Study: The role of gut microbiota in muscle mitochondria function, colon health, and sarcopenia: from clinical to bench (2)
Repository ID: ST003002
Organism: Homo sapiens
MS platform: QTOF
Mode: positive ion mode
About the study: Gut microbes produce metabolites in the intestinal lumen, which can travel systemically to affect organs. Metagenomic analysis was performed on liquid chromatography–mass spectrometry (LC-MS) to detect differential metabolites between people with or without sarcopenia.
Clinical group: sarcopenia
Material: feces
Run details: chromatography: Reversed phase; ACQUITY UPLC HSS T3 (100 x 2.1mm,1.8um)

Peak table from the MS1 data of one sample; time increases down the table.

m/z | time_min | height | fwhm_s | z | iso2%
116.0 | 12.40 | 3.9e2 | 4 | - | -
100.1 | 12.40 | 3.4e2 | 2 | - | -
131.9 | 12.40 | 3.4e2 | 5 | - | -
205.1 | 12.40 | 3.3e2 | 8 | - | -
130.2 | 12.40 | 3.3e2 | 18 | - | -
74.9 | 12.41 | 6.3e2 | 3 | - | -
186.1 | 12.41 | 3.1e2 | 8 | - | -
163.1 | 12.42 | 1.4e3 | 17 | - | -
87.0 | 12.42 | 9.3e2 | 15 | - | -
107.1 | 12.43 | 5.5e2 | 18 | - | -
108.0 | 12.43 | 4.5e2 | 17 | - | -
175.0 | 12.47 | 3.4e2 | 14 | - | -
105.0 | 12.47 | 6.8e2 | 13 | - | -
257.0 | 12.48 | 2.0e3 | 9 | - | -
181.0 | 12.48 | 1.5e3 | 13 | - | -
100.0 | 12.48 | 4.2e2 | 13 | - | -
339.0 | 12.49 | 4.8e2 | 10 | - | -
74.9 | 12.49 | 3.2e2 | 14 | - | -
159.0 | 12.50 | 6.4e2 | 8 | - | -
263.0 | 12.50 | 5.0e2 | 3 | - | -
259.9 | 12.50 | 3.5e2 | 2 | - | -
103.0 | 12.52 | 3.7e2 | 10 | - | -
194.0 | 12.52 | 2.8e2 | 4 | - | -
80.9 | 12.55 | 3.3e2 | 8 | - | -
159.0 | 12.57 | 6.6e2 | 4 | - | -
100.1 | 12.57 | 3.8e2 | 23 | - | -
272.9 | 12.57 | 2.9e2 | 6 | - | -
160.0 | 12.59 | 4.1e2 | 9 | - | -
71.0 | 12.59 | 2.9e2 | 4 | - | -
72.0 | 12.59 | 2.7e2 | 3 | - | -
86.1 | 12.61 | 4.4e2 | 10 | - | -
83.0 | 12.61 | 3.0e2 | 7 | - | -
71.0 | 12.62 | 3.1e2 | 5 | - | -
187.1 | 12.63 | 5.0e2 | 14 | - | -
143.0 | 12.64 | 1.4e3 | 17 | - | -
124.0 | 12.65 | 1.0e3 | 16 | - | -
159.0 | 12.65 | 7.3e2 | 6 | - | -
130.2 | 12.71 | 3.0e2 | 4 | - | -
136.9 | 12.77 | 1.3e3 | 28 | - | -
219.0 | 12.81 | 3.8e2 | 13 | - | -
177.9 | 12.82 | 1.7e3 | 29 | - | -
195.0 | 12.82 | 4.6e2 | 27 | - | -
193.9 | 12.82 | 2.6e2 | 3 | - | -
108.5 | 12.85 | 2.8e2 | 5 | - | -
131.0 | 12.87 | 3.7e2 | 5 | - | -
71.0 | 12.90 | 4.5e2 | 14 | - | -
157.0 | 12.92 | 8.9e2 | 4 | - | -
159.0 | 12.92 | 5.5e2 | 9 | - | -
114.0 | 12.93 | 8.8e2 | 15 | - | -
87.9 | 12.93 | 6.5e2 | 13 | - | -
81.9 | 12.93 | 4.0e2 | 21 | - | -
100.1 | 12.96 | 3.3e2 | 6 | - | -
116.4 | 12.97 | 4.9e2 | 33 | - | -
106.0 | 12.98 | 2.2e3 | 45 | - | -
87.9 | 13.00 | 6.0e2 | 4 | - | -
159.0 | 13.01 | 1.2e3 | 6 | - | -
87.9 | 13.01 | 5.2e2 | 4 | - | -
131.0 | 13.04 | 3.9e2 | 6 | - | -
145.0 | 13.06 | 8.0e2 | 33 | - | -
71.9 | 13.07 | 3.2e2 | 8 | - | -
191.0 | 13.07 | 3.2e2 | 4 | - | -
173.0 | 13.08 | 2.3e3 | 20 | - | -
125.0 | 13.08 | 3.3e2 | 5 | - | -
141.0 | 13.10 | 3.2e2 | 10 | - | -
143.0 | 13.13 | 1.2e3 | 3 | - | -
101.0 | 13.13 | 3.8e2 | 51 | - | -
100.0 | 13.16 | 6.7e2 | 15 | - | -
55.9 | 13.18 | 2.7e2 | 4 | - | -
61.5 | 13.19 | 3.2e2 | 4 | - | -
105.0 | 13.20 | 5.1e2 | 16 | - | -
132.0 | 13.20 | 3.1e2 | 3 | - | -
304.9 | 13.21 | 3.0e2 | 2 | - | -
114.0 | 13.24 | 1.1e3 | 18 | - | -
90.9 | 13.25 | 3.9e2 | 23 | - | -
126.0 | 13.25 | 3.2e2 | 11 | - | -
91.0 | 13.25 | 3.1e2 | 16 | - | -
100.0 | 13.26 | 8.3e2 | 8 | - | -
67.9 | 13.27 | 3.1e2 | 18 | - | -
100.0 | 13.28 | 7.9e2 | 3 | - | -
234.9 | 13.30 | 3.7e2 | 28 | - | -
259.9 | 13.31 | 3.2e2 | 23 | - | -
71.9 | 13.32 | 4.4e2 | 2 | - | -
57.0 | 13.32 | 3.3e2 | 16 | - | -
350.9 | 13.32 | 2.9e2 | 16 | - | -
105.0 | 13.34 | 6.6e2 | 11 | - | -
71.9 | 13.35 | 4.3e2 | 8 | - | -
114.0 | 13.35 | 1.0e3 | 4 | - | -
83.0 | 13.36 | 1.1e3 | 25 | - | -
126.0 | 13.36 | 3.8e2 | 7 | - | -
81.9 | 13.37 | 3.1e2 | 16 | - | -
127.0 | 13.38 | 2.8e2 | 4 | - | -
114.0 | 13.42 | 1.0e3 | 3 | - | -
127.0 | 13.44 | 3.4e2 | 5 | - | -
350.9 | 13.44 | 2.3e2 | 3 | - | -
105.0 | 13.45 | 6.6e2 | 4 | - | -
86.0 | 13.45 | 3.7e2 | 20 | - | -
116.4 | 13.45 | 2.8e2 | 6 | - | -
131.0 | 13.46 | 4.5e2 | 45 | - | -
116.9 | 13.46 | 3.9e2 | 6 | - | -
105.0 | 13.48 | 6.4e2 | 3 | - | -
101.0 | 13.49 | 3.3e2 | 3 | - | -
217.0 | 13.50 | 3.0e2 | 5 | - | -
105.0 | 13.51 | 6.9e2 | 8 | - | -
132.0 | 13.53 | 3.5e2 | 42 | - | -
114.0 | 13.54 | 1.1e3 | 7 | - | -
91.0 | 13.55 | 2.9e2 | 3 | - | -
144.0 | 13.55 | 2.8e2 | 12 | - | -
114.0 | 13.57 | 1.0e3 | 2 | - | -
116.9 | 13.59 | 3.2e2 | 5 | - | -
91.0 | 13.59 | 2.8e2 | 10 | - | -
114.0 | 13.60 | 1.1e3 | 3 | - | -
84.0 | 13.60 | 2.8e2 | 5 | - | -
91.0 | 13.61 | 3.5e2 | 8 | - | -
245.9 | 13.62 | 2.6e2 | 5 | - | -
55.9 | 13.65 | 4.1e2 | 38 | - | -
187.1 | 13.66 | 1.4e3 | 38 | - | -
114.0 | 13.66 | 1.0e3 | 7 | - | -
101.0 | 13.67 | 3.9e2 | 16 | - | -
217.0 | 13.67 | 3.1e2 | 4 | - | -
184.0 | 13.67 | 3.1e2 | 2 | - | -
105.0 | 13.69 | 7.6e2 | 16 | - | -
184.0 | 13.70 | 3.3e2 | 7 | - | -
116.9 | 13.71 | 3.4e2 | 13 | - | -
159.0 | 13.73 | 3.5e2 | 15 | - | -
138.0 | 13.74 | 3.2e2 | 8 | - | -
130.0 | 13.74 | 3.0e2 | 6 | - | -
195.0 | 13.74 | 2.4e2 | 7 | - | -
234.9 | 13.75 | 3.4e2 | 12 | - | -
346.9 | 13.75 | 2.4e2 | 3 | - | -
72.0 | 13.76 | 6.1e2 | 8 | - | -
233.0 | 13.76 | 3.5e2 | 28 | - | -
114.0 | 13.77 | 1.1e3 | 3 | - | -
83.0 | 13.79 | 1.5e3 | 26 | - | -
91.0 | 13.79 | 3.8e2 | 10 | - | -
86.0 | 13.81 | 3.1e2 | 17 | - | -
184.0 | 13.84 | 2.6e2 | 2 | - | -
114.0 | 13.84 | 9.7e2 | 5 | - | -
91.0 | 13.85 | 3.1e2 | 3 | - | -
250.0 | 13.88 | 2.4e2 | 4 | - | -
118.9 | 13.89 | 2.7e2 | 5 | - | -
81.0 | 13.90 | 2.5e2 | 6 | - | -
217.0 | 13.92 | 3.1e2 | 4 | - | -
131.0 | 13.93 | 2.8e2 | 4 | - | -
194.0 | 13.93 | 2.7e2 | 5 | - | -
